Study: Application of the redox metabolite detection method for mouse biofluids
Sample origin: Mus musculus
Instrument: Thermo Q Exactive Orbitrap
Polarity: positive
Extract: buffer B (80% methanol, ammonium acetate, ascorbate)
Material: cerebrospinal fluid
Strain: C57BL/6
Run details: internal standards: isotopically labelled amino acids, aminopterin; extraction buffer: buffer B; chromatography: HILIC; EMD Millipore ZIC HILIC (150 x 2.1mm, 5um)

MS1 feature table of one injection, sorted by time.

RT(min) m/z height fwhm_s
3.66 113.066 6.2e4 15
3.66 87.092 4.4e4 121
3.66 382.151 4.1e4 6
3.66 159.157 3.6e4 201
3.66 173.092 3.3e4 14
3.66 355.284 3.1e4 38
3.66 792.705 3.0e4 66
3.66 811.754 3.0e4 9
3.68 244.079 6.2e4 17
3.68 246.961 6.0e4 17
3.68 252.969 5.9e4 14
3.68 422.383 4.2e4 119
3.68 232.081 4.0e4 41
3.68 198.112 3.4e4 47
3.68 240.142 3.3e4 15
3.68 202.071 3.3e4 18
3.68 665.465 3.2e4 9
3.68 138.055 3.0e4 21
3.71 219.097 6.4e4 30
3.71 838.782 4.9e4 134
3.71 185.081 4.5e4 21
3.71 611.183 4.4e4 155
3.71 205.137 4.0e4 107
3.71 211.088 3.1e4 6
3.71 285.200 3.0e4 18
3.71 346.310 2.8e4 15
3.71 332.005 2.7e4 18
3.73 113.074 7.5e4 20
3.73 281.185 5.7e4 62
3.73 846.751 3.1e4 74
3.73 217.107 3.0e4 20
3.73 143.107 2.9e4 41
3.73 158.190 2.7e4 18
3.73 337.143 2.6e4 26
3.76 306.300 4.0e4 100
3.76 101.060 3.7e4 314
3.76 252.123 3.6e4 80
3.76 170.045 3.5e4 47
3.76 183.102 2.9e4 9
3.76 158.117 2.7e4 35
3.78 287.056 5.4e4 17
3.78 150.055 5.1e4 12
3.78 197.128 4.4e4 27
3.78 768.704 4.1e4 57
3.78 156.077 3.8e4 11
3.78 170.165 3.2e4 26
3.78 256.092 3.0e4 18
3.78 74.060 3.0e4 26
3.78 290.050 3.0e4 9
3.78 183.149 2.9e4 30
3.78 278.268 2.9e4 38
3.78 139.075 2.5e4 14
3.81 168.065 6.8e4 20
3.81 186.076 5.6e4 41
3.81 262.092 5.5e4 57
3.81 113.076 4.1e4 15
3.81 354.123 4.0e4 199
3.81 740.674 3.5e4 107
3.81 355.284 3.0e4 35
3.81 140.107 2.4e4 38
3.83 333.045 7.3e4 15
3.83 335.108 4.5e4 14
3.83 412.108 4.0e4 24
3.83 392.017 3.7e4 14
3.83 113.103 3.6e4 14
3.83 370.431 3.5e4 110
3.83 131.118 2.8e4 15
3.83 738.659 2.6e4 30
3.86 169.170 4.8e4 186
3.86 837.770 4.0e4 149
3.86 400.305 3.9e4 225
3.86 308.097 3.2e4 26
3.86 821.740 3.1e4 66
3.86 319.113 2.7e4 15
3.88 303.082 7.3e4 21
3.88 291.252 3.9e4 104
3.88 426.209 3.5e4 139
3.88 236.113 2.8e4 11
3.88 169.122 2.6e4 21
3.88 170.093 2.5e4 14
3.91 378.103 5.2e4 24
3.91 174.076 4.9e4 18
3.91 226.071 4.3e4 26
3.91 237.169 4.3e4 261
3.91 333.299 4.1e4 26
3.91 122.096 3.9e4 8
3.91 360.977 3.1e4 83
3.91 658.508 2.7e4 11
3.93 164.956 4.3e4 21
3.93 232.154 4.2e4 17
3.93 173.119 3.4e4 27
3.93 118.086 3.0e4 41
3.93 232.081 2.8e4 12
3.93 279.180 2.5e4 15
3.96 496.420 3.2e4 45
3.96 526.960 3.2e4 12
3.96 185.056 2.7e4 29
3.96 227.175 2.2e4 8
3.98 144.065 4.0e4 127
3.98 766.689 3.5e4 81
3.98 220.182 2.3e4 32
4.01 435.300 6.6e4 169
4.01 452.394 4.5e4 134
4.01 290.948 4.2e4 17
4.01 422.337 4.0e4 362
4.01 378.357 4.0e4 181
4.01 102.055 3.6e4 23
4.01 654.565 3.6e4 86
4.01 362.210 3.4e4 20
4.01 478.388 2.1e4 17
4.01 170.117 2.0e4 9
4.03 190.071 4.3e4 60
4.03 853.801 4.2e4 51
4.03 809.739 3.5e4 36
4.03 284.206 3.0e4 23
4.03 296.035 2.8e4 12
4.03 224.185 2.8e4 17
4.03 369.351 2.5e4 12
4.06 628.550 6.2e4 188
4.06 268.118 4.3e4 14
4.06 901.802 4.0e4 133
4.06 213.087 3.8e4 30
4.06 200.055 3.6e4 30
4.06 343.063 3.5e4 62
4.06 797.739 2.8e4 12
4.06 332.999 2.7e4 24
4.06 252.159 2.6e4 15
4.06 361.221 2.2e4 17
4.06 79.021 2.0e4 8
4.08 124.039 3.7e4 89
4.08 289.066 3.5e4 26
4.08 685.615 3.1e4 23
4.08 217.107 2.8e4 9
4.11 327.252 5.6e4 178
4.11 268.089 5.5e4 18
4.11 268.092 5.2e4 8
4.11 242.284 3.1e4 41
4.11 535.264 3.0e4 26
4.11 811.755 2.9e4 15
4.11 752.513 2.9e4 41
4.11 657.584 2.6e4 32
4.11 710.627 2.5e4 8
4.13 493.408 6.6e4 118
4.13 393.001 5.2e4 14
4.13 248.076 4.8e4 44
4.13 227.102 4.8e4 26
4.13 333.299 3.2e4 9
4.13 892.828 3.1e4 23
4.13 257.113 2.7e4 14
4.13 253.082 2.6e4 23
4.13 329.159 2.5e4 11
4.13 182.045 2.5e4 11
4.13 600.467 2.5e4 11
4.13 172.141 2.5e4 26
4.13 250.092 2.4e4 11
4.13 445.119 2.0e4 14
4.16 304.985 4.6e4 17
4.16 372.077 4.2e4 18
4.16 866.811 3.4e4 54
4.16 338.125 3.0e4 11
4.16 168.138 2.8e4 33
4.16 111.055 2.6e4 15
4.16 300.201 2.3e4 12
4.18 216.106 3.9e4 38
4.18 103.956 3.0e4 69
4.21 229.081 3.1e4 17
4.21 410.186 2.8e4 12
4.21 464.143 2.0e4 14
4.23 825.771 3.7e4 78
4.23 178.993 3.6e4 11
4.23 202.069 3.6e4 45
4.23 188.130 3.1e4 14
4.23 233.174 3.1e4 77
4.23 203.103 3.1e4 21
4.26 99.055 7.9e4 26
4.26 208.081 7.5e4 27
4.26 880.825 4.3e4 78
4.26 334.338 3.7e4 89
4.26 160.133 3.5e4 12
4.26 369.149 3.1e4 17
4.26 105.063 3.1e4 15
4.26 182.091 2.8e4 15
4.26 782.720 2.7e4 17
4.26 181.122 2.6e4 14
4.26 304.205 2.5e4 9
4.26 226.097 2.4e4 12
4.26 126.055 2.4e4 12
4.26 330.102 2.4e4 9
4.26 466.409 2.1e4 12
4.28 511.028 8.4e4 18
4.28 166.097 5.8e4 291
4.28 240.071 4.6e4 23
4.28 112.050 4.6e4 20
4.28 933.863 4.2e4 112
4.28 282.982 4.0e4 23
4.28 308.279 3.9e4 273
4.28 74.099 2.3e4 17
4.31 202.107 8.5e4 23
4.31 120.065 7.9e4 29
4.31 245.026 6.6e4 17
